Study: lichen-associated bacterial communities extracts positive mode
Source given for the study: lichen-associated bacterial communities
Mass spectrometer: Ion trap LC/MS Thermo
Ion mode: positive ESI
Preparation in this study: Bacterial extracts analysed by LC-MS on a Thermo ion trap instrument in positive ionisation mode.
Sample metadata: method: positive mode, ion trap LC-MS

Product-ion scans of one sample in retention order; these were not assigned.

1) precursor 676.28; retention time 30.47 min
676.19/1.000
657.13/0.347
560.94/0.335
562.14/0.324
504.94/0.247
605.46/0.246
563.34/0.225
575.41/0.191
658.28/0.169
631.29/0.167
449.52/0.158
393.65/0.156
243.59/0.142
341.12/0.141

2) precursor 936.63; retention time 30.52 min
919.45/1.000
917.61/0.935
904.78/0.821
936.67/0.784
846.17/0.778
819.67/0.754
875.70/0.711
801.24/0.582
909.46/0.527
903.45/0.511
850.57/0.501
809.65/0.484
830.09/0.473
738.99/0.465

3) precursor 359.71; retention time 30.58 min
314.25/1.000
263.09/0.979
213.04/0.866
359.53/0.638
313.41/0.457
340.97/0.411
300.25/0.242
342.13/0.242
328.51/0.220
311.94/0.200
326.96/0.196
301.56/0.191
125.75/0.190
187.76/0.172

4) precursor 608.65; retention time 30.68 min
590.12/1.000
537.27/0.563
591.07/0.468
509.28/0.444
522.58/0.429
519.24/0.364
580.28/0.328
553.99/0.321
496.13/0.264
486.26/0.212
308.11/0.200
494.91/0.192
542.75/0.188
518.29/0.181

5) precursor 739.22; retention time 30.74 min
626.32/1.000
739.50/0.499
721.26/0.432
625.28/0.212
707.11/0.188
608.30/0.181
711.28/0.137
639.53/0.135
720.45/0.130
692.69/0.118
724.53/0.097
693.41/0.086
438.11/0.078
696.04/0.077

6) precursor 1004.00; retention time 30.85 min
959.90/1.000
852.10/0.757
943.90/0.570
856.60/0.545
806.30/0.322
933.73/0.310
807.84/0.306
651.06/0.301
874.55/0.262
580.16/0.214
828.29/0.170
903.72/0.161
384.73/0.157
985.34/0.145

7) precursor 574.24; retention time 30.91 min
460.28/1.000
461.28/0.192
574.41/0.099
462.28/0.098
459.46/0.091
442.15/0.087
555.17/0.078
556.00/0.064
528.98/0.055
498.24/0.053
544.90/0.049
363.28/0.041
531.36/0.040
466.66/0.038

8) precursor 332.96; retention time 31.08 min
184.13/1.000
333.26/0.942
232.15/0.459
314.97/0.310
304.34/0.223
214.98/0.195
286.98/0.174
103.13/0.146
331.29/0.137
316.02/0.111
185.15/0.109
106.82/0.104
313.91/0.090
253.03/0.084

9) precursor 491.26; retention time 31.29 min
491.31/1.000
473.03/0.706
461.99/0.362
346.98/0.326
375.04/0.273
459.50/0.268
360.14/0.258
406.47/0.241
372.67/0.238
474.20/0.210
371.91/0.209
232.55/0.206
434.14/0.193
402.04/0.189

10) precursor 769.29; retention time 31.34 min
769.55/1.000
750.00/0.669
751.28/0.417
654.90/0.353
671.12/0.338
656.17/0.315
741.23/0.306
725.14/0.297
657.79/0.262
726.06/0.251
752.92/0.246
762.66/0.221
309.01/0.216
512.54/0.194

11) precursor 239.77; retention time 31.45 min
210.99/1.000
132.91/0.944
221.00/0.841
182.89/0.529
211.98/0.497
179.31/0.455
151.03/0.386
176.88/0.370
223.14/0.359
183.94/0.350
222.03/0.336
217.12/0.301
175.05/0.289
207.01/0.281

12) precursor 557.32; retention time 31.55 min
379.06/1.000
379.99/0.221
486.99/0.109
539.37/0.079
471.23/0.074
293.05/0.071
504.28/0.057
294.06/0.051
530.27/0.047
557.50/0.038
268.76/0.034
466.03/0.030
452.49/0.025
501.19/0.025

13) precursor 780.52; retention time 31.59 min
761.43/1.000
666.23/0.789
667.23/0.694
778.80/0.677
780.59/0.572
747.12/0.379
619.50/0.353
709.94/0.345
665.24/0.332
549.67/0.309
763.42/0.300
734.34/0.261
585.33/0.253
648.12/0.249

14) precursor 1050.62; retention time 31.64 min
1050.81/1.000
1022.07/0.518
937.43/0.407
889.35/0.388
848.62/0.302
1006.28/0.296
698.76/0.279
557.11/0.266
1033.64/0.254
899.24/0.250
1007.71/0.234
1003.91/0.228
885.38/0.221
855.99/0.211

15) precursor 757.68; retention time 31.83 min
757.43/1.000
644.31/0.479
739.22/0.470
682.07/0.338
729.71/0.284
713.41/0.246
706.26/0.212
678.79/0.211
240.97/0.211
664.63/0.209
649.09/0.206
633.29/0.198
385.40/0.168
740.13/0.162

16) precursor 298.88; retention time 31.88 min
299.22/1.000
281.02/0.614
185.30/0.356
269.42/0.295
270.17/0.293
253.06/0.268
242.86/0.262
210.76/0.244
271.27/0.236
256.20/0.175
239.05/0.145
216.92/0.140
272.11/0.135
291.49/0.127

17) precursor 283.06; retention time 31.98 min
170.07/1.000
265.14/0.207
95.91/0.205
266.24/0.188
225.08/0.156
113.88/0.143
282.89/0.075
210.07/0.070
95.18/0.047
255.15/0.037
109.26/0.036
248.49/0.031
206.10/0.027
124.85/0.025

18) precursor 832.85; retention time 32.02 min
832.83/1.000
776.54/0.649
814.34/0.404
720.26/0.272
789.03/0.261
719.31/0.259
548.20/0.225
803.94/0.209
717.32/0.195
815.32/0.190
434.06/0.169
800.53/0.157
632.06/0.157
665.14/0.150

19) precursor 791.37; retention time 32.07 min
638.09/1.000
760.29/0.515
791.49/0.400
660.11/0.358
677.25/0.324
678.23/0.324
746.86/0.293
773.36/0.277
772.39/0.240
757.88/0.207
595.39/0.200
691.70/0.163
744.87/0.157
761.41/0.144

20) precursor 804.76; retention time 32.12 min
692.20/1.000
691.23/0.889
761.31/0.864
804.46/0.704
732.95/0.556
759.44/0.549
786.28/0.515
680.37/0.412
774.34/0.332
771.65/0.328
426.79/0.322
627.35/0.282
646.93/0.270
787.62/0.268

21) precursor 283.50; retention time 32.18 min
170.08/1.000
266.14/0.396
265.16/0.216
95.98/0.172
113.94/0.134
280.66/0.098
97.20/0.096
283.35/0.071
254.89/0.052
107.03/0.045
171.15/0.040
209.56/0.036
133.02/0.035
242.87/0.035

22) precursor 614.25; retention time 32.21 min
614.39/1.000
586.42/0.334
527.67/0.313
596.70/0.298
543.41/0.269
595.11/0.239
528.52/0.233
567.29/0.230
595.80/0.227
475.13/0.166
492.87/0.164
390.12/0.163
544.10/0.158
517.02/0.152

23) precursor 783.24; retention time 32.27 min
783.63/1.000
670.25/0.786
764.27/0.617
765.20/0.542
669.48/0.525
652.60/0.455
751.05/0.408
724.49/0.382
750.12/0.334
723.43/0.310
739.12/0.286
710.93/0.228
593.56/0.207
714.24/0.207

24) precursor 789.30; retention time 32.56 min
676.23/1.000
789.44/0.760
770.39/0.759
675.30/0.698
751.23/0.417
771.26/0.279
674.12/0.268
533.50/0.265
571.33/0.236
531.24/0.233
646.96/0.212
398.90/0.209
587.02/0.201
716.84/0.200

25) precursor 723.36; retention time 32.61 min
609.22/1.000
608.29/0.259
610.22/0.146
705.15/0.029
538.24/0.023
422.15/0.015
384.51/0.014
525.54/0.011
622.26/0.011
678.43/0.011

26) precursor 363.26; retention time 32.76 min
363.37/1.000
318.95/0.371
335.04/0.243
304.32/0.203
336.18/0.203
361.48/0.182
345.13/0.169
195.11/0.166
344.10/0.164
316.79/0.163
348.82/0.153
246.76/0.140
321.37/0.136
320.61/0.116

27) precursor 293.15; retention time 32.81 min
293.16/1.000
91.02/0.374
219.08/0.352
233.04/0.158
91.97/0.056
265.09/0.055
200.18/0.049
255.82/0.038
242.79/0.030
185.24/0.030
201.08/0.029
241.56/0.018
118.98/0.016
167.18/0.012

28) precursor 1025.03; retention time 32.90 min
1024.71/1.000
534.13/0.114
841.13/0.110
940.52/0.108
818.74/0.094
951.31/0.066
873.08/0.054
828.00/0.051
727.63/0.038
891.42/0.037
924.40/0.033
892.99/0.033
1007.02/0.025
842.45/0.024

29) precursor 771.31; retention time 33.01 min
771.44/1.000
658.25/0.788
657.10/0.417
685.02/0.210
752.64/0.190
726.26/0.186
753.48/0.141
734.44/0.130
693.09/0.121
569.21/0.110
691.50/0.093
656.21/0.080
710.04/0.079
621.13/0.078

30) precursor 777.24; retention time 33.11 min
745.31/1.000
664.22/0.980
632.28/0.214
777.63/0.043
744.60/0.033
712.23/0.030
556.38/0.028
623.63/0.022
646.29/0.022
691.38/0.022
718.94/0.022
607.85/0.018
592.81/0.018
747.79/0.017
